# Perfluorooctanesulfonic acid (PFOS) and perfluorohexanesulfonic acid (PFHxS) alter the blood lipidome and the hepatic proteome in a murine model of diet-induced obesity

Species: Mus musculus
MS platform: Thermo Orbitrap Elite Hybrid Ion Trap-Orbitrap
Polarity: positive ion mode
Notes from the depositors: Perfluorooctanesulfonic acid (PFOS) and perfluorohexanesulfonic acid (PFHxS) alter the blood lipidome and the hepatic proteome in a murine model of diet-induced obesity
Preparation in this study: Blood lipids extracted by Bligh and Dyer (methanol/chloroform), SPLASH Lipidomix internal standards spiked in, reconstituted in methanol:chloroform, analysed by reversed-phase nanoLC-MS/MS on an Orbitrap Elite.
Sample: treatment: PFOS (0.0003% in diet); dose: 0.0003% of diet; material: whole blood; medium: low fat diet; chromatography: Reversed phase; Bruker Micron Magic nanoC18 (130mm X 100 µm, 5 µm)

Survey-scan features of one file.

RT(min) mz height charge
1.69 425.109 1.2e7 1
1.69 463.131 6.4e6 1
1.69 489.105 4.3e6 1
1.69 373.098 4.2e6 1
1.69 359.028 2.4e6 1
1.69 501.108 1.7e6 1
1.69 489.055 1.7e6 1
1.69 480.158 1.3e6 -
1.69 393.286 1.1e6 -
1.69 432.084 8.2e5 -
1.69 563.074 7.3e5 -
1.69 470.087 6.0e5 -
1.69 373.080 5.3e5 -
1.69 615.139 4.1e5 -
1.69 418.995 4.0e5 -
1.69 449.113 3.7e5 -
1.69 727.143 2.8e5 -
1.69 651.125 2.8e5 -
1.69 477.231 2.8e5 -
1.69 433.082 2.7e5 -
1.69 469.081 2.7e5 -
1.69 569.314 2.5e5 -
1.69 428.106 2.5e5 -
1.69 1374.336 2.3e5 -
1.69 774.253 2.1e5 -
1.69 736.575 2.0e5 -
1.75 499.128 1.9e7 1
1.75 1003.243 6.5e6 1
1.75 929.224 5.9e6 1
1.75 708.169 4.4e6 1
1.75 1151.279 4.4e6 1
1.75 1225.299 3.4e6 1
1.75 524.371 1.6e6 1
1.75 593.157 1.4e6 1
1.75 985.233 1.3e6 1
1.75 647.165 1.2e6 -
1.75 1133.268 1.1e6 1
1.75 1299.317 1.0e6 1
1.75 806.568 8.1e5 -
1.75 1061.226 5.9e5 1
1.75 810.599 5.8e5 1
1.75 455.120 5.2e5 -
1.75 439.125 5.0e5 -
1.75 1091.276 4.7e5 1
1.75 706.538 4.3e5 -
1.75 649.161 4.2e5 -
1.75 471.061 4.0e5 -
1.75 785.146 3.7e5 1
1.75 1162.339 3.4e5 -
1.75 808.585 3.3e5 -
1.75 698.163 3.3e5 2
1.75 1160.339 3.1e5 -
1.75 661.154 3.1e5 2
1.75 753.174 2.9e5 -
1.75 515.123 2.7e5 -
1.75 1235.360 2.6e5 -
1.75 580.105 2.5e5 -
1.75 693.170 2.4e5 -
1.75 506.086 2.4e5 -
1.75 632.188 2.1e5 -
1.75 654.124 2.1e5 -
1.75 943.239 2.1e5 -
1.75 1138.246 2.0e5 -
1.75 1166.296 2.0e5 -
1.75 969.246 2.0e5 -
1.79 1077.261 1.5e7 1
1.79 635.129 8.8e6 1
1.79 1054.296 3.4e6 1
1.79 1294.362 1.2e6 1
1.79 1006.218 1.0e6 1
1.79 595.137 9.9e5 1
1.79 1005.221 9.8e5 -
1.79 1059.251 9.4e5 1
1.79 1001.266 4.8e5 1
1.79 1000.266 4.4e5 -
1.79 549.022 3.6e5 -
1.79 938.285 3.4e5 1
1.79 1012.303 3.4e5 1
1.79 1132.291 3.0e5 -
1.79 603.157 2.7e5 -
1.79 692.174 2.6e5 -
1.79 686.218 2.5e5 -
1.79 1210.267 2.1e5 1
1.79 1368.381 2.1e5 -
1.79 735.673 2.0e5 -
1.79 871.218 1.8e5 -
1.86 1072.306 1.8e7 1
1.86 1146.324 5.7e6 1
1.86 924.269 5.5e6 1
1.86 980.277 5.2e6 1
1.86 1128.314 3.5e6 1
1.86 610.184 3.5e6 1
1.86 834.219 2.4e6 1
1.86 1086.321 7.6e5 1
1.86 721.184 4.8e5 1
1.86 756.551 4.6e5 -
1.86 668.176 3.9e5 -
1.86 912.214 3.2e5 -
1.86 604.354 2.9e5 -
1.86 1205.311 2.8e5 1
1.86 605.136 2.7e5 -
1.86 859.164 2.1e5 -
1.91 908.238 9.2e6 1
1.91 781.187 7.6e6 1
1.91 998.288 7.3e6 1
1.91 913.193 5.4e6 1
1.91 1220.343 5.0e6 1
1.91 575.126 3.2e6 1
1.91 906.259 1.5e6 1
1.91 709.148 1.0e6 1
1.91 546.353 8.2e5 -
1.91 505.087 7.4e5 -
1.91 1058.270 7.2e5 1
1.91 1056.274 6.3e5 1
1.91 648.166 5.5e5 -
1.91 780.551 4.6e5 1
1.91 535.134 4.5e5 -
1.91 564.073 3.6e5 -
1.91 696.187 3.3e5 2
1.91 1369.381 3.1e5 1
1.91 1161.340 2.8e5 -
1.91 1236.358 2.8e5 -
1.91 694.208 2.4e5 -
1.91 785.588 2.4e5 -
1.91 695.686 2.3e5 -
1.91 869.221 2.2e5 -
1.91 520.332 1.8e5 -
1.91 982.255 1.8e5 -
1.96 850.251 9.9e6 1
1.96 855.206 9.4e6 1
1.96 707.168 8.2e6 -
1.96 776.232 6.4e6 1
1.96 702.213 4.9e6 1
1.96 628.195 4.7e6 1
1.96 815.213 2.4e6 1
1.96 782.568 2.1e6 1
1.96 568.191 1.6e6 1
1.96 758.569 1.4e6 1
1.96 494.173 1.1e6 1
1.96 521.118 1.0e6 1
1.96 642.210 1.0e6 1
1.96 545.079 8.1e5 1
1.96 686.182 6.2e5 1
1.96 579.106 5.1e5 -
1.96 716.229 5.0e5 1
1.96 804.550 4.9e5 -
1.96 857.184 4.9e5 -
1.96 864.266 4.2e5 1
1.96 832.240 3.5e5 1
1.96 477.147 3.5e5 -
1.96 637.093 3.4e5 -
1.96 790.247 3.1e5 1
1.96 911.215 2.9e5 -
1.96 669.173 2.7e5 -
1.96 679.155 2.7e5 -
1.96 508.188 2.3e5 -
1.96 795.203 2.1e5 -
1.96 580.122 2.1e5 -
2.01 760.201 1.7e7 1
2.01 573.147 3.1e6 1
2.01 649.145 6.4e5 1
2.01 534.254 2.8e5 -
2.01 648.380 2.8e5 -
2.01 513.144 2.5e5 -
2.01 560.328 2.5e5 -
2.01 471.097 2.5e5 -
2.01 564.358 2.2e5 -
2.01 611.168 2.1e5 -
2.01 497.167 1.9e5 -
2.07 765.156 9.3e6 1
2.07 539.629 4.5e5 2
2.07 613.648 3.4e5 -
2.07 625.246 2.7e5 -
2.07 576.410 2.7e5 -
2.07 395.062 2.6e5 -
2.11 621.136 4.2e6 2
2.11 658.646 2.2e6 2
2.11 473.099 7.3e5 -
2.11 538.112 5.2e5 2
2.11 697.153 3.0e5 -
2.11 539.612 2.5e5 -
2.11 543.100 2.3e5 -
2.15 547.118 5.3e6 2
2.15 584.127 2.5e6 2
2.15 465.083 1.7e6 2
2.15 510.108 1.7e6 2
2.15 658.146 1.6e6 -
2.15 436.089 1.3e6 2
2.15 529.139 9.7e5 1
2.15 695.655 8.7e5 1
2.15 575.622 8.5e5 -
2.15 399.080 6.5e5 -
2.15 474.098 4.6e5 2
2.15 501.603 4.5e5 -
2.15 723.133 3.6e5 -
2.15 871.170 3.5e5 1
2.15 797.152 2.5e5 -
2.15 428.074 2.3e5 -
2.21 559.131 6.6e7 1
2.21 554.176 7.4e6 1
